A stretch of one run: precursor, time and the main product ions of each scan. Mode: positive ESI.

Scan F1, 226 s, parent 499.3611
strong (>30%): 281.173 207.100
medium (5-30%): 282.175 239.162 208.102 283.179 263.158
weak (<5%): 223.170 113.842 147.120 206.090 256.046 497.213

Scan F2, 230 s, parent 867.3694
strong (>30%): 453.167
medium (5-30%): 454.170 455.166 437.188 479.307 427.924 437.274
weak (<5%): 201.045 456.172 634.925 604.204 127.076 547.288 351.213 449.258 439.191 452.118 662.049

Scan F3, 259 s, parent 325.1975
strong (>30%): 325.199
medium (5-30%): 137.137 291.161 221.150 121.102 74.915 199.173 256.914 287.194 134.020 284.120 109.098 267.269 146.072 268.089 279.084 303.092 200.111

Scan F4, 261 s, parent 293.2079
strong (>30%): 293.209
medium (5-30%): 275.197 160.135 245.109 183.116
weak (<5%): 291.192 253.055 148.121 194.099 199.149 273.216 179.143 270.084 172.119 179.071 179.111 217.202 143.030

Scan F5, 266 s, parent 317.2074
strong (>30%): 317.210 315.191 315.223
medium (5-30%): 299.196 315.140 143.094 151.120 188.136 163.142 111.129 256.005 241.192 109.099 169.127 261.226 235.099 253.109 301.213

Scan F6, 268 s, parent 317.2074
strong (>30%): 317.208 315.224 315.190
medium (5-30%): 299.193 297.899 279.231 297.180 223.170 315.108 297.116 263.231 251.203 171.105 271.213 137.125 315.014 158.959 180.057

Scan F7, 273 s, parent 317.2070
strong (>30%): 317.208
medium (5-30%): 315.225 299.198 279.225 315.110 280.236 175.122 265.125 151.110 144.039 115.038 133.073 135.122
weak (<5%): 279.134 281.252 162.059 165.137 157.081

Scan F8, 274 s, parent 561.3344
strong (>30%): 303.154 159.002
medium (5-30%): 304.160 241.152 237.111 115.013 297.824 299.230 135.974 301.134 227.043 277.181 130.039 144.979 187.030 215.142 118.003 299.113

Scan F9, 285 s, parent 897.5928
strong (>30%): 611.383 307.158 325.167 612.386 211.063 229.074
medium (5-30%): 383.173 308.161 331.187 239.094 479.270 343.178 613.386 326.172 344.181 295.154 617.398 241.073

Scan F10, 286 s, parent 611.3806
strong (>30%): 325.166 343.180 211.065 307.156 229.074
medium (5-30%): 239.095 257.104 383.178 323.137 326.172 211.100 230.076 247.082 480.275 356.131 308.165 479.254 344.184

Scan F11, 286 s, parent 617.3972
strong (>30%): 331.186 333.201
medium (5-30%): 332.189 313.172 188.081 246.159 334.205 329.159 189.084 215.098
weak (<5%): 217.114 261.055 331.133 309.194 217.077 159.044 159.073 187.072

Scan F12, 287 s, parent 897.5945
strong (>30%): 611.381 325.168 229.075 307.157 211.063 612.385
medium (5-30%): 331.185 247.084 383.174 343.178 617.398 239.096 479.269 313.172 326.172 257.108 243.090 613.385

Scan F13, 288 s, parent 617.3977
strong (>30%): 331.185 333.203
medium (5-30%): 332.189 313.174 188.078 334.204 246.157 309.203 145.023 310.207 205.081 257.112 258.121 187.067
weak (<5%): 245.107 131.007 189.081 142.983

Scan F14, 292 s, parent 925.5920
strong (>30%): 639.381 331.185
medium (5-30%): 313.173 229.079 641.395 355.184 640.386 922.012 353.168 349.170 642.403 211.063 617.394 205.083 337.175 325.166 611.384 291.123

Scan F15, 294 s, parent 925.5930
strong (>30%): 639.525 331.259 229.128 355.265 640.531 313.245 641.540 922.215 217.129 353.246 211.112 332.261
medium (5-30%): 307.225 611.516 325.239 343.254 337.249 642.548

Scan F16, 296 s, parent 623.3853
strong (>30%): 333.353 309.341 334.357 310.345 207.193 208.195 287.287 288.291
medium (5-30%): 313.312 337.385 316.339 275.287 335.359 341.359 247.242 248.243 311.345 315.338

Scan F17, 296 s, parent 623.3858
strong (>30%): 309.342 333.351 334.358 310.346 313.315 335.368 207.193
medium (5-30%): 337.382 287.289 315.331 208.197 311.350 316.337 121.077 337.325 289.302 338.390 341.361

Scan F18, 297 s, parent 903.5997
strong (>30%): 331.333 313.315 617.675 229.182
medium (5-30%): 618.680 332.337 217.178 621.644 307.293 325.313 619.689
weak (<5%): 314.318 218.181 599.625 622.662 615.628 230.185 349.326

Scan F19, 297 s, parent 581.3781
strong (>30%): 291.322 292.327
medium (5-30%): 275.328 313.312 310.344 315.328 155.174 121.156 293.329 309.340 251.311 294.337 579.682 325.304 276.331 145.166 207.191 164.194

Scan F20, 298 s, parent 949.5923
strong (>30%): 663.676 337.322 355.343 379.349 664.681 353.324 229.181
medium (5-30%): 331.330 639.668 349.326 313.317 665.682 315.274 356.343 230.185 642.690 666.689 377.338

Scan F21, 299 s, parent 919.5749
strong (>30%): 211.156 331.304 229.179 307.294 325.313 633.646 349.326 635.666 251.205 639.666 291.255 367.344 479.481 611.652 343.332 617.643 223.161
medium (5-30%): 405.341

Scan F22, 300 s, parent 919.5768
strong (>30%): 331.232 211.111 349.249 229.128 325.241 633.508 350.249 251.149 479.372 639.528 611.515 343.253
medium (5-30%): 383.263 635.523 332.239 241.131 501.364 367.257

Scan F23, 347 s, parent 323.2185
strong (>30%): 207.099 323.219
medium (5-30%): 321.239 208.102 177.125 209.112 282.242 157.106
weak (<5%): 206.086 275.084 321.280 165.090 263.204 300.930 303.202 163.115 188.136 270.113

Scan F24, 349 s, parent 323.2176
strong (>30%): 321.239 207.101 323.218
medium (5-30%): 208.100 285.280 177.130 277.214 303.223 276.936 226.977 236.006 221.150 97.918 321.175 282.241 135.080 303.008 151.152

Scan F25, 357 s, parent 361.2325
strong (>30%): 361.234
medium (5-30%): 359.220 226.958 189.096 274.161 271.130 343.258 295.856 301.172 345.179 201.155 281.192 108.090 231.099 122.100 247.104 299.234 158.963

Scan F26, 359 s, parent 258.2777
strong (>30%): 258.279 256.302
medium (5-30%): 256.261 222.187 237.068 218.936 229.081 243.122 256.174 123.019
weak (<5%): 239.237 189.164 217.070

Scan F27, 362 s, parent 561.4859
strong (>30%): 561.487
medium (5-30%): 526.477 543.478 137.100 493.143 276.288 321.278 392.374 411.218 136.120 193.199 405.377 173.131 272.927 337.211 343.241 163.145 431.343

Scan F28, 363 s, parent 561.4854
strong (>30%): 561.488
medium (5-30%): 457.275 177.127 125.101 543.479 544.485 420.386 143.088 219.206 195.149 264.271 279.333 334.169 261.193
weak (<5%): 431.356 526.999 207.140 127.076

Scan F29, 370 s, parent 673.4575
strong (>30%): 359.218 360.221
medium (5-30%): 337.231 149.092 191.066 357.177 341.208 673.461 231.096 361.238 285.146 217.076 219.139 374.220 671.306 131.008 215.137 179.068

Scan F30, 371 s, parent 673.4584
strong (>30%): 359.218
medium (5-30%): 341.206 360.219 337.232 338.234 285.135 216.108 357.170 245.112 362.246 235.133 385.235 215.098 233.113 327.200 387.199 159.041 445.288

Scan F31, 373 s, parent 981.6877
strong (>30%): 667.449 239.096 353.199 668.446 335.187 257.106 371.213 275.115 359.221
medium (5-30%): 535.325 439.228 355.210 673.469 354.209 631.422 669.447 451.235 258.110

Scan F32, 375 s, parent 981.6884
strong (>30%): 239.096 667.445 257.107 335.189 353.201 359.214 371.211 673.465 668.448 275.117 439.236 535.335
medium (5-30%): 372.213 536.336 631.426 669.446 351.182 352.191

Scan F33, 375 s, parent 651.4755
strong (>30%): 337.235 235.131
medium (5-30%): 338.238 236.134
weak (<5%): 339.242 319.226 341.203

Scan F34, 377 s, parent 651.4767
strong (>30%): 337.236 235.131
medium (5-30%): 338.238 177.124 236.134

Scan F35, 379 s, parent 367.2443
strong (>30%): 207.099 319.223 177.124
medium (5-30%): 208.104 321.238 337.238 193.101 233.049 183.099 178.137 339.177 196.133 170.094 294.234 288.297 352.177 109.106 365.091

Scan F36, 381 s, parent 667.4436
strong (>30%): 353.199 229.075 335.191 211.066 247.084 507.299 383.174 371.211 354.207
medium (5-30%): 522.262 369.184 351.167 336.190 384.182 359.216 212.065 385.175 372.220

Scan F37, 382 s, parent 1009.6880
strong (>30%): 695.443 341.207 359.215 381.201
medium (5-30%): 696.450 667.446 697.451 217.083 188.071 353.199 187.074 668.441 492.319 383.163 674.467 351.183 698.476 229.081

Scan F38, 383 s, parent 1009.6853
strong (>30%): 695.442 696.443 341.207 381.199
medium (5-30%): 697.453 359.215 360.217 205.082 217.083 342.206 668.436 199.063 229.083 673.455 515.290 674.465 233.077 382.209

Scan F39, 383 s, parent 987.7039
strong (>30%): 359.217 673.462
medium (5-30%): 341.206 674.468 229.080 360.219 217.080 188.076 342.211 675.469 187.070 354.202 668.456
weak (<5%): 211.066 336.195 669.454 189.082 383.176

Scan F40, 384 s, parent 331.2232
strong (>30%): 331.225
medium (5-30%): 263.239 137.097 109.103 119.085 133.099 207.173 245.228 211.060 111.010 199.169 95.085
weak (<5%): 246.227 153.097 135.128 173.131 161.138 105.069

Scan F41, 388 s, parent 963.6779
strong (>30%): 341.205 335.188 353.198 649.437
medium (5-30%): 507.297 650.438 354.205 655.452 336.194 371.208 359.216 372.213 337.198 631.424 491.312 367.198 217.081 229.077

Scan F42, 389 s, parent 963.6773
strong (>30%): 341.205 353.199 335.189 649.436 507.298 371.211 655.452
medium (5-30%): 354.207 650.435 631.420 508.298 336.193 632.427 367.192 372.210 213.095 653.408 491.320

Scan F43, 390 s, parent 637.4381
strong (>30%): 331.223 319.225 320.228 341.206
medium (5-30%): 332.230 338.242 207.096 337.233 342.207 321.231 454.105 285.187 275.193 472.239 617.432 382.225 331.286 632.460

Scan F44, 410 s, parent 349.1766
strong (>30%): 349.180 309.204
medium (5-30%): 310.208 235.130 151.096 293.011 219.083 303.237 272.967 286.183 333.240 287.309 221.156 271.148 285.171 308.969 347.123 261.094

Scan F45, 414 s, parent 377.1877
strong (>30%): 309.205
medium (5-30%): 310.209 316.082 217.169 223.131 375.243 197.049 243.134 273.107 293.021 350.847 237.093 335.227 375.134
weak (<5%): 255.144 262.123 348.703 264.047

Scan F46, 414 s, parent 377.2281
strong (>30%): 377.230 309.203 310.205
medium (5-30%): 335.215 311.229 173.008 219.077 356.206 375.728 311.197 245.944 331.183 321.127 350.706 158.975 232.069 292.160 301.164

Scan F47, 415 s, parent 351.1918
strong (>30%): 309.202 349.181 310.208
medium (5-30%): 291.198 351.194 148.104 312.114 151.103 341.159 219.098 277.175 95.873 311.204 330.177 337.150 235.120 302.170 221.108

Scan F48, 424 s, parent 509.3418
strong (>30%): 207.098
medium (5-30%): 319.226 320.231 507.210 208.103 165.095 188.101 360.977 405.267 261.215 442.211 473.810 288.924 177.127 467.158 239.089 241.109 507.325

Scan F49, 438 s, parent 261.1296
strong (>30%): 261.130
medium (5-30%): 259.112 259.283 165.088 128.072 151.081 236.144 246.110 227.124 258.287 259.179 135.004 187.060 205.251 237.936 143.996 181.082

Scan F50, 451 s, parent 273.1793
strong (>30%): 273.180 230.220
medium (5-30%): 229.213 212.208 248.233 177.166 194.809 231.224 241.140 174.151 256.142 271.187 95.087 126.102 229.258 103.075 110.102 145.130

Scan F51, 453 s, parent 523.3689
strong (>30%): 273.179 523.369
medium (5-30%): 274.183 517.404 291.194 275.184 453.332
weak (<5%): 271.029 271.190 353.993 285.190 481.329 519.835 327.207 294.142 165.951 188.109 342.727

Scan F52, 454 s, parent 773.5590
strong (>30%): 273.180 773.556
medium (5-30%): 274.180 771.485 771.269 645.367 275.188 602.999 217.157 657.291 668.211 326.092 278.099 313.166 329.181 537.202 708.163 221.111

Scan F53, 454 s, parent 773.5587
strong (>30%): 273.180 773.562
medium (5-30%): 274.183 771.496 344.099 196.050 418.189 461.095 771.418 403.130 607.726 201.107 481.889 375.238 275.187 409.408 437.095 451.238

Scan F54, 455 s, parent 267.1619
strong (>30%): 229.216
medium (5-30%): 211.207 247.229 267.162 123.113
weak (<5%): 117.073 227.850 231.128 117.090 97.062 99.084 93.072 111.119 153.121 180.878 229.084 109.102 232.133

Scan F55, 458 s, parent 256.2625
strong (>30%): 256.263
medium (5-30%): 112.084 144.144 138.134 212.169
weak (<5%): 213.926 189.088 241.276 167.918 197.049 102.088 168.982 173.131

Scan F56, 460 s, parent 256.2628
strong (>30%): 256.263
weak (<5%): 224.003 217.149 219.051 97.066 223.137 177.164 109.098 181.095 254.251 211.124 97.099 144.135 220.216 160.903 173.158 224.236 151.145

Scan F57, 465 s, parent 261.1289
strong (>30%): 261.130
medium (5-30%): 259.075 259.279 130.084 259.159 258.283 209.109 252.166 259.122 123.083

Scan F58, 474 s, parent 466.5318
strong (>30%): 466.531
medium (5-30%): 463.277 427.115 463.769 309.230 436.936 450.236 369.875 173.094 329.251 427.477 261.121 168.072 331.005 385.168 397.225 214.255 262.958

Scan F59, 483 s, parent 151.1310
strong (>30%): 135.104 134.097
medium (5-30%): 151.130 120.094 131.010 133.089 106.075 120.079 136.097 107.088

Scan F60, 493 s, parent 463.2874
strong (>30%): 463.290 145.102 259.132 444.328 254.282 226.956 395.008 97.097 165.091 298.990 461.321 460.109

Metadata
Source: Cyanobacteria
Mass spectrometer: maXis
Preparation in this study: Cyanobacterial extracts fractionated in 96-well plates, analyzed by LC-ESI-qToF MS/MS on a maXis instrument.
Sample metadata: method: LC-ESI-qToF MS/MS, maXis
Data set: Cyanobacteria
